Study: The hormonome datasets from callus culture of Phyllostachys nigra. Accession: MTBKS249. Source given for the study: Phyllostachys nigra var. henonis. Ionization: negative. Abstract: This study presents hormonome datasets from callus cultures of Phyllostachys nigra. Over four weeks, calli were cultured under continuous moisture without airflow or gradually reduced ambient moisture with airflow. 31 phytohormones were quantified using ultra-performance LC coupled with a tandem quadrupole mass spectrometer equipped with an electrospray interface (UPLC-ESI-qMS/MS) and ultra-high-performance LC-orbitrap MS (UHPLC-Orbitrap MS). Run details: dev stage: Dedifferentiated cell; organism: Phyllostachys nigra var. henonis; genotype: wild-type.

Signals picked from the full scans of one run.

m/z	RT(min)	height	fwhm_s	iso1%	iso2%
174.078	11.16	4.0e3	9	-	-
179.071	11.21	4.6e5	7	-	-
174.122	11.22	2.3e4	11	-	-
179.108	11.25	2.2e3	6	-	-
179.060	11.33	9.5e2	3	-	-
173.995	11.35	1.0e3	4	-	-
179.035	11.39	8.9e5	8	-	-
174.049	11.42	1.2e3	6	-	-
179.046	11.45	2.2e3	4	-	-
174.020	11.46	1.5e3	11	-	-
269.249	11.60	1.9e3	9	-	-
263.042	11.66	1.4e3	5	-	-
262.935	11.66	1.6e3	5	-	-
263.035	11.72	3.4e3	36	-	-
263.050	11.73	1.1e3	3	-	-
269.032	11.74	1.4e3	3	-	-
263.042	11.76	1.4e3	3	-	-
269.115	11.77	2.5e3	6	-	-
263.069	11.77	2.7e3	15	-	-
269.249	11.78	1.2e3	3	-	-
263.140	11.79	2.1e3	8	-	-
269.123	11.81	1.6e3	3	-	-
269.059	11.83	3.2e3	5	-	-
269.067	11.86	3.0e3	6	-	-
269.124	11.89	1.4e3	7	-	-
262.935	11.90	1.6e3	5	-	-
269.046	11.95	1.2e3	4	-	-
269.115	11.96	9.8e2	3	-	-
269.249	11.97	1.6e3	3	-	-
269.167	12.06	1.2e4	6	-	-
262.935	12.09	1.5e3	5	-	-
269.249	12.09	1.8e3	4	-	-
263.129	12.13	8.1e4	6	-	-
269.115	12.16	4.3e3	9	-	-
263.113	12.18	6.0e3	8	-	-
263.140	12.18	2.2e3	12	-	-
269.103	12.18	2.5e5	10	-	-
269.249	12.21	9.8e2	3	-	-
269.129	12.21	8.7e2	2	-	-
263.077	12.22	8.5e3	63	-	-
262.935	12.24	1.6e3	3	-	-
269.176	12.29	1.8e4	7	-	-
269.022	12.32	2.6e3	3	-	-
269.123	12.32	2.6e3	7	-	-
263.150	12.33	2.0e4	6	-	-
269.059	12.34	2.7e3	9	-	-
269.006	12.38	9.7e2	2	-	-
263.035	12.39	2.3e3	10	-	-
269.094	12.39	7.3e3	5	-	-
269.159	12.40	4.2e3	5	-	-
269.046	12.44	4.0e3	8	-	-
269.005	12.44	1.3e3	3	-	-
263.104	12.45	7.2e5	6	-	-
268.980	12.47	1.4e3	4	-	-
263.139	12.50	3.0e3	8	-	-
269.150	12.50	4.6e3	6	-	-
269.059	12.52	2.8e3	5	-	-
269.249	12.52	1.6e3	10	-	-
269.067	12.57	2.4e3	6	-	-
269.124	12.60	1.2e3	4	-	-
263.093	12.60	4.0e5	5	-	-
269.082	12.64	9.3e2	2	-	-
262.935	12.67	1.2e3	5	-	-
263.050	12.68	9.2e2	3	-	-
269.151	12.69	3.6e3	6	-	-
263.069	12.69	2.3e3	18	-	-
269.249	12.70	1.5e3	5	-	-
263.035	12.70	1.2e3	5	-	-
263.140	12.71	7.9e2	3	-	-
263.041	12.75	1.4e3	5	-	-
269.046	12.76	2.7e3	6	-	-
269.067	12.76	2.4e3	9	-	-
269.124	12.80	1.4e3	5	-	-
269.249	12.82	1.5e3	4	-	-
263.129	12.88	5.1e4	5	-	-
269.115	12.89	1.4e3	4	-	-
269.176	12.91	2.5e4	8	-	-
263.187	12.94	8.4e2	4	-	-
269.130	12.95	1.3e4	4	-	-
269.103	12.97	5.2e4	7	-	-
262.976	13.03	1.3e3	10	-	-
269.166	13.06	1.0e6	5	-	-
269.249	13.09	1.6e3	3	-	-
269.129	13.10	1.5e3	2	-	-
263.129	13.12	9.0e5	6	-	-
269.175	13.12	2.0e4	8	-	-
263.041	13.14	4.3e3	6	-	-
269.046	13.16	5.4e3	7	-	-
269.025	13.16	2.1e3	6	-	-
263.025	13.18	5.2e3	5	-	-
269.082	13.21	1.7e3	4	-	-
269.059	13.23	1.7e3	7	-	-
269.249	13.25	1.4e3	2	-	-
262.976	13.27	1.3e3	3	-	-
268.999	13.28	6.2e4	6	-	-
269.035	13.30	2.4e3	5	-	-
262.935	13.31	1.6e3	3	-	-
263.035	13.33	1.2e3	4	-	-
269.123	13.34	1.7e3	11	-	-
263.140	13.35	1.4e3	5	-	-
269.006	13.37	1.4e3	2	-	-
269.115	13.37	1.7e3	14	-	-
263.041	13.38	1.8e3	10	-	-
269.159	13.39	8.1e3	9	-	-
262.934	13.40	1.6e3	4	-	-
263.069	13.42	2.2e3	9	-	-
269.006	13.47	1.3e3	4	-	-
263.140	13.51	1.6e3	7	-	-
262.935	13.51	1.4e3	2	-	-
269.140	13.53	1.2e5	39	-	-
268.999	13.53	2.7e4	6	-	-
263.035	13.55	1.6e3	4	-	-
262.935	13.56	1.7e3	3	-	-
263.140	13.60	1.1e3	4	-	-
269.067	13.62	2.0e3	10	-	-
263.041	13.64	1.7e3	5	-	-
269.115	13.66	2.4e3	10	-	-
269.168	13.66	1.2e3	3	-	-
263.035	13.68	1.3e3	3	-	-
263.113	13.69	3.5e3	25	-	-
269.249	13.70	1.3e3	3	-	-
262.988	13.72	1.2e4	6	-	-
269.123	13.74	2.2e3	8	-	-
269.005	13.74	1.3e3	5	-	-
263.149	13.75	5.1e3	11	-	-
263.069	13.76	1.8e3	5	-	-
263.041	13.78	1.3e3	2	-	-
269.082	13.85	2.4e4	5	-	-
263.035	13.86	1.2e3	5	-	-
263.140	13.87	2.3e3	14	-	-
263.056	13.88	3.0e3	6	-	-
269.167	13.89	1.3e3	4	-	-
269.123	13.96	1.9e3	9	-	-
269.059	13.98	3.5e3	6	-	-
263.041	13.99	1.3e3	7	-	-
269.115	14.01	2.1e3	11	-	-
262.935	14.03	1.7e3	17	-	-
269.067	14.05	2.2e3	7	-	-
263.035	14.07	1.7e3	2	-	-
269.249	14.07	1.2e3	5	-	-
268.999	14.08	1.1e4	8	-	-
263.140	14.09	1.5e3	5	-	-
263.041	14.11	1.5e3	6	-	-
263.035	14.15	1.5e3	8	-	-
263.056	14.16	2.2e3	10	-	-
263.069	14.21	1.1e3	3	-	-
268.980	14.21	1.5e3	6	-	-
269.059	14.22	7.3e2	3	-	-
262.976	14.26	1.2e3	4	-	-
269.176	14.27	2.1e5	7	-	-
263.041	14.27	1.4e3	4	-	-
263.035	14.28	1.4e3	2	-	-
269.130	14.30	1.1e3	2	-	-
269.017	14.32	2.2e3	4	-	-
263.104	14.33	1.8e4	8	-	-
263.140	14.35	1.9e3	2	-	-
269.088	14.40	1.2e4	106	-	-
263.006	14.42	2.9e4	6	-	-
268.999	14.43	2.3e3	9	-	-
263.041	14.44	1.8e3	6	-	-
263.140	14.47	2.0e3	6	-	-
269.123	14.48	1.0e3	2	-	-
262.935	14.48	2.1e3	18	-	-
269.006	14.48	1.0e3	2	-	-
263.056	14.49	2.7e3	4	-	-
269.082	14.49	2.7e3	3	-	-
209.014	14.53	1.3e3	4	-	-
209.057	14.54	1.5e3	18	-	-
214.072	14.56	1.1e3	5	-	-
214.003	14.58	1.7e3	4	-	-
209.094	14.58	5.3e3	98	-	-
209.101	14.59	1.2e3	10	-	-
214.117	14.61	6.9e4	7	-	-
214.134	14.66	3.3e3	2	-	-
214.128	14.66	9.0e2	2	-	-
214.145	14.69	6.7e5	7	-	-
214.088	14.74	1.7e3	4	-	-
209.067	14.75	1.2e4	149	-	-
209.009	14.75	3.3e3	16	-	-
214.149	14.86	1.7e3	4	-	-
214.088	14.87	6.5e2	2	-	-
209.020	14.87	1.1e3	5	-	-
214.072	14.88	1.4e3	9	-	-
214.003	14.89	1.8e3	12	-	-
214.063	14.89	1.4e3	3	-	-
209.101	14.90	3.6e4	7	-	-
214.036	14.90	1.5e3	3	-	-
214.116	14.92	3.5e3	8	-	-
214.109	14.93	2.5e4	8	-	-
209.155	14.95	1.2e3	3	-	-
214.072	14.96	1.6e3	10	-	-
209.056	14.97	1.7e3	15	-	-
209.155	15.02	9.9e2	2	-	-
214.063	15.02	1.9e3	12	-	-
214.080	15.03	1.2e3	5	-	-
209.082	15.09	3.8e4	10	-	-
214.073	15.13	1.3e3	2	-	-
209.013	15.17	1.5e3	5	-	-
214.149	15.18	8.9e5	7	-	-
209.005	15.25	7.0e3	149	-	-
209.057	15.25	1.7e3	8	-	-
214.072	15.25	1.1e3	4	-	-
209.101	15.28	1.1e3	4	-	-
209.155	15.30	1.0e3	6	-	-
213.952	15.35	7.6e2	2	-	-
209.155	15.36	1.3e3	3	-	-
209.014	15.37	1.1e3	3	-	-
214.063	15.38	1.4e3	9	-	-
208.985	15.38	2.5e3	9	-	-
214.091	15.43	1.6e3	10	-	-
214.072	15.43	9.8e2	2	-	-
209.021	15.43	1.0e3	6	-	-
209.057	15.49	1.6e3	9	-	-
214.072	15.50	1.4e3	4	-	-
214.080	15.51	1.6e3	3	-	-
208.985	15.54	2.0e3	42	-	-
209.058	15.57	1.0e3	4	-	-
209.021	15.60	6.9e2	2	-	-
214.063	15.61	1.7e3	16	-	-
214.003	15.62	2.0e3	57	-	-
214.072	15.67	1.4e3	9	-	-
214.081	15.67	9.3e2	5	-	-
213.952	15.69	1.1e3	2	-	-
209.013	15.70	1.5e3	22	-	-
209.155	15.73	1.1e3	4	-	-
209.155	15.84	1.0e3	3	-	-
214.072	15.84	8.9e2	2	-	-
209.057	15.87	1.5e3	10	-	-
214.036	15.88	1.1e3	3	-	-
209.102	15.92	5.2e4	8	-	-
209.119	15.98	1.9e4	34	-	-
214.072	15.98	1.4e3	14	-	-
214.081	15.99	1.2e3	3	-	-
214.150	15.99	1.0e3	2	-	-
214.182	16.00	1.5e3	6	-	-
214.063	16.00	8.8e2	4	-	-
209.021	16.05	9.6e2	4	-	-
209.057	16.07	2.0e3	8	-	-
209.072	16.09	2.8e3	7	-	-
209.082	16.12	4.0e5	7	-	-
209.101	16.13	9.6e4	8	-	-
214.153	16.15	1.3e3	6	-	-
214.036	16.15	9.5e2	2	-	-
209.094	16.16	5.3e3	55	-	-
214.072	16.23	1.5e3	10	-	-
214.081	16.23	7.6e2	2	-	-
214.003	16.30	1.8e3	9	-	-
209.155	16.31	1.2e3	6	-	-
209.014	16.31	9.7e2	2	-	-
214.063	16.35	1.8e3	15	-	-
214.036	16.37	9.0e2	7	-	-
209.014	16.39	1.1e3	6	-	-
214.153	16.43	2.2e3	4	-	-
209.155	16.43	1.2e3	6	-	-
208.936	16.43	1.0e3	3	-	-
214.145	16.47	8.5e4	9	-	-
209.102	16.49	1.2e3	2	-	-
209.014	16.51	8.8e2	4	-	-
214.063	16.54	1.2e3	2	-	-
214.003	16.58	2.0e3	22	-	-
214.081	16.58	1.1e3	2	-	-
209.057	16.59	1.4e3	7	-	-
209.101	16.59	1.1e3	7	-	-
209.014	16.63	1.1e3	7	-	-
209.046	16.69	5.5e3	149	-	-
209.057	16.69	1.9e3	9	-	-
214.081	16.70	8.6e2	5	-	-
214.153	16.71	1.9e3	18	-	-
214.063	16.72	1.3e3	2	-	-
209.014	16.74	1.3e3	4	-	-
209.021	16.76	1.1e3	7	-	-
208.936	16.76	1.0e3	4	-	-
214.063	16.78	1.6e3	3	-	-
209.101	16.79	1.4e3	6	-	-
214.072	16.80	9.7e2	3	-	-
209.014	16.85	9.9e2	3	-	-
214.063	16.85	1.2e3	3	-	-
214.072	16.88	1.1e3	3	-	-
209.155	16.88	1.6e3	13	-	-
208.985	16.88	1.5e3	4	-	-
214.109	16.90	2.7e3	15	-	-
214.063	16.94	1.1e3	4	-	-
208.940	16.98	3.9e3	113	-	-
214.153	16.99	1.7e3	9	-	-
208.985	16.99	1.2e3	2	-	-
331.213	17.02	5.3e4	31	-	-
331.140	17.02	8.6e3	56	-	-
333.183	17.03	3.9e3	8	-	-
333.100	17.04	1.0e3	3	-	-
331.204	17.05	1.9e3	4	-	-
333.229	17.05	3.1e3	5	-	-
331.167	17.07	2.6e3	22	-	-
333.147	17.10	3.0e3	5	-	-
333.208	17.15	2.8e3	6	-	-
331.204	17.16	1.7e3	6	-	-
333.111	17.20	1.4e3	3	-	-
333.022	17.23	1.6e3	2	-	-
333.050	17.24	1.5e3	2	-	-
331.119	17.24	9.8e3	9	-	-
331.249	17.26	6.6e4	7	-	-
333.219	17.27	1.2e3	2	-	-
333.256	17.28	2.3e3	4	-	-
333.147	17.30	2.3e3	5	-	-
333.219	17.34	1.4e3	3	-	-
333.229	17.35	2.9e3	12	-	-
333.183	17.41	1.6e3	13	-	-
331.310	17.43	1.6e3	3	-	-
331.266	17.44	2.9e3	4	-	-
333.031	17.45	7.8e3	8	-	-
333.245	17.50	2.0e4	9	-	-
331.240	17.50	2.6e6	9	-	-
331.167	17.57	3.8e3	6	-	-
333.147	17.57	2.7e3	19	-	-
333.156	17.60	6.6e3	50	-	-
331.192	17.60	5.7e3	5	-	-
331.131	17.65	2.2e3	4	-	-
333.245	17.68	1.2e4	6	-	-
331.240	17.68	1.6e6	8	-	-
333.099	17.70	1.7e3	6	-	-
331.192	17.75	1.8e3	3	-	-
333.120	17.75	3.6e3	36	-	-
333.182	17.76	2.5e3	12	-	-
331.131	17.80	1.8e3	5	-	-
331.260	17.84	3.8e3	5	-	-
331.177	17.91	8.0e4	16	-	-
331.070	17.94	3.3e3	3	-	-
331.096	17.97	2.0e3	9	-	-
333.152	17.98	8.6e3	2	-	-
331.192	17.98	1.6e3	8	-	-
333.168	18.00	2.3e6	8	-	-
331.131	18.02	1.8e3	5	-	-
333.120	18.06	3.2e3	4	-	-
331.167	18.07	2.1e3	14	-	-
330.984	18.12	2.3e3	11	-	-
333.284	18.12	3.0e3	5	-	-
333.120	18.14	3.4e3	19	-	-
331.249	18.18	3.8e4	8	-	-
331.000	18.19	1.4e4	89	-	-
333.147	18.19	2.6e3	10	-	-
331.117	18.22	6.2e3	10	-	-
333.075	18.25	3.4e3	10	-	-
333.050	18.25	2.2e3	12	-	-
331.177	18.26	5.3e4	10	-	-
331.154	18.27	1.7e4	14	-	-
331.192	18.31	1.2e3	2	-	-
333.147	18.36	1.8e3	4	-	-
331.104	18.40	5.8e3	58	-	-
333.111	18.40	1.3e3	2	-	-
333.229	18.41	5.8e3	14	-	-
331.204	18.41	2.2e3	10	-	-
330.984	18.45	1.8e3	4	-	-
331.131	18.46	1.6e3	3	-	-
333.147	18.47	1.8e3	4	-	-
322.070	18.53	3.3e3	4	-	-
322.130	18.55	2.4e3	8	-	-
322.213	18.55	1.1e3	2	-	-
328.149	18.59	1.8e3	2	-	-
328.177	18.68	9.5e3	10	-	-
322.138	18.74	1.6e3	5	-	-
328.118	18.78	2.1e3	10	-	-
328.223	18.85	5.7e5	10	-	-
322.187	18.90	1.5e3	2	-	-
328.149	18.92	1.2e3	2	-	-
322.188	18.95	1.7e3	2	-	-
322.130	18.96	1.5e3	3	-	-
322.203	19.02	1.4e4	8	-	-
328.149	19.06	4.1e3	5	-	-
328.249	19.10	2.4e3	9	-	-
322.115	19.10	1.7e3	2	-	-
322.094	19.19	2.3e3	11	-	-
328.120	19.21	1.4e3	2	-	-
322.211	19.31	1.4e3	4	-	-
328.139	19.32	5.4e3	9	-	-
322.094	19.33	2.0e3	3	-	-
322.175	19.37	9.5e3	18	-	-
328.121	19.44	1.3e3	3	-	-
322.130	19.48	2.0e3	14	-	-
322.166	19.54	7.8e3	8	-	-
322.130	19.54	2.3e3	3	-	-
328.223	19.55	4.5e6	8	-	-
322.203	19.59	2.1e4	10	-	-
322.130	19.62	1.4e3	2	-	-
328.150	19.63	3.5e3	2	-	-
328.121	19.70	1.7e3	4	-	-
322.130	19.71	1.5e3	2	-	-
328.149	19.71	1.9e3	2	-	-
328.177	19.73	2.5e3	10	-	-
322.166	19.78	2.5e3	9	-	-
322.166	19.94	2.2e3	5	-	-
322.211	19.95	3.7e3	8	-	-
322.136	20.03	2.7e4	9	-	-
328.120	20.04	1.2e3	2	-	-
328.167	20.05	1.1e3	3	-	-
328.149	20.09	3.1e3	11	-	-
328.177	20.15	2.0e3	22	-	-
328.156	20.26	1.6e3	2	-	-
322.130	20.36	1.3e3	2	-	-
328.119	20.36	1.6e3	3	-	-
322.130	20.42	1.3e3	6	-	-
